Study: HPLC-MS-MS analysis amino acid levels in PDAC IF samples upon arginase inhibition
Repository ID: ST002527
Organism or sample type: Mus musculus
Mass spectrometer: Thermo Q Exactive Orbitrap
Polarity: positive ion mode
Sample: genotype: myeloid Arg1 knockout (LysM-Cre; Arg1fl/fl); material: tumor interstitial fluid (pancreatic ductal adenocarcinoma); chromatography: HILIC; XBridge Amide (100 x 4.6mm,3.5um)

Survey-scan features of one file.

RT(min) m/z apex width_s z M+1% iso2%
8.59 263.1458 1.9e7 9 1 7 -
8.59 133.0798 1.6e7 13 1 1 1
8.59 114.0660 4.2e6 7 - - -
8.59 133.0736 3.6e6 13 - - -
8.59 136.0479 2.2e6 11 1 6 -
8.61 411.1605 9.8e5 9 1 16 -
8.66 296.0653 3.2e7 16 1 8 6
8.66 389.1786 3.2e7 9 1 11 2
8.66 280.0915 2.7e7 14 1 8 1
8.66 120.0654 2.5e7 10 1 4 1
8.66 125.0759 1.9e7 13 - - -
8.66 102.0548 2.8e6 7 1 6 -
8.66 419.2144 1.6e6 9 1 18 -
8.66 326.1071 1.4e6 11 1 14 -
8.69 258.1096 5.2e8 13 1 9 1
8.69 118.0609 4.5e6 6 - - -
8.69 172.0667 2.3e6 13 - - -
8.69 166.0529 1.7e6 12 - - -
8.69 74.0600 1.4e6 19 - - -
8.69 229.1542 1.4e6 14 1 15 -
8.69 148.0533 1.1e6 7 - - -
8.69 107.0652 1.0e6 13 - - -
8.69 184.0729 9.6e5 13 - - -
8.71 84.0443 2.3e6 6 - - -
8.71 148.0663 1.4e6 12 - - -
8.71 148.0651 1.1e6 12 - - -
8.73 258.0986 3.6e6 14 - - -
8.73 102.0548 2.9e6 7 1 6 -
8.73 149.0574 9.6e5 10 - - -
8.76 148.0602 2.2e8 12 1 6 1
8.76 154.0739 2.1e7 12 - - -
8.76 316.1624 5.8e6 12 1 9 -
8.76 136.0635 1.8e6 10 - - -
8.76 258.1279 1.1e6 14 - - -
8.76 375.1629 8.7e5 10 - - -
8.78 76.0756 1.3e7 4 - - -
8.78 118.0610 9.0e6 10 1 3 -
8.78 116.0705 6.1e6 22 - - -
8.78 333.1777 4.3e6 7 1 12 -
8.78 114.0660 4.1e6 10 1 5 -
8.78 84.0443 2.8e6 10 1 6 -
8.78 104.0705 2.2e6 13 - - -
8.78 148.0553 1.4e6 4 - - -
8.78 207.1448 1.0e6 10 - - -
8.78 90.0912 9.6e5 22 - - -
8.81 137.0708 4.8e6 14 1 7 -
8.81 473.1646 8.8e5 9 1 18 -
8.83 79.0429 1.1e6 13 - - -
8.85 147.0762 2.0e8 12 1 0 1
8.85 130.0497 8.6e7 13 1 5 -
8.85 148.0792 1.2e7 12 1 1 -
8.85 134.0446 1.0e7 10 1 4 -
8.85 76.0392 6.4e6 14 1 2 -
8.85 162.0758 6.1e6 10 1 6 -
8.85 171.0761 4.1e6 13 1 7 -
8.85 185.0319 3.0e6 10 1 7 6
8.85 238.0446 3.0e6 10 1 6 -
8.85 139.0551 2.8e6 10 - - -
8.85 170.0921 2.7e6 22 1 7 -
8.85 169.0580 2.2e6 10 1 6 -
8.85 362.1313 1.4e6 7 1 16 -
8.85 101.0708 9.5e5 14 - - -
8.88 151.1438 5.8e7 10 1 6 -
8.88 146.1174 5.6e7 12 1 0 -
8.88 216.0628 4.1e7 12 1 5 1
8.88 156.0764 3.7e7 6 - - -
8.88 76.0756 3.5e7 13 1 3 -
8.88 132.1018 6.5e6 33 - - -
8.88 114.0661 4.2e6 19 - - -
8.88 198.0522 1.3e6 12 1 6 -
8.88 431.1179 1.1e6 9 1 13 -
8.90 165.0876 5.0e7 6 - - -
8.93 118.0861 3.7e6 19 - - -
8.93 348.0693 2.5e6 13 1 12 -
8.93 110.0711 1.5e6 12 - - -
8.95 254.0186 3.0e6 13 1 6 7
8.95 157.0800 2.8e6 12 1 7 -
8.95 118.0790 2.3e6 12 - - -
8.95 396.1744 1.1e6 7 - - -
8.97 160.1329 2.5e8 12 1 9 -
8.97 181.1193 1.3e8 10 1 1 1
8.97 164.0928 2.9e7 10 1 2 1
8.97 133.0606 1.5e7 10 1 4 1
8.97 176.1027 1.4e7 10 1 6 1
8.97 203.1013 5.9e6 12 - - -
8.97 180.1161 4.1e6 10 - - -
8.97 106.0497 4.1e6 12 1 3 -
8.97 159.0763 3.2e6 10 1 7 5
8.97 361.2313 1.8e6 9 - - -
8.97 117.0842 1.5e6 10 - - -
8.97 173.0206 9.2e5 13 - - -
8.97 163.0894 9.1e5 10 - - -
9.00 120.1032 1.7e6 7 - - -
9.00 182.1164 1.6e6 10 - - -
9.02 219.0752 4.9e7 10 1 1 7
9.02 214.0585 5.2e6 9 1 6 -
9.02 110.0568 3.1e6 12 - - -
9.02 146.1650 2.1e6 9 1 9 -
9.02 126.1024 1.9e6 6 1 7 -
9.02 218.0719 1.5e6 9 - - -
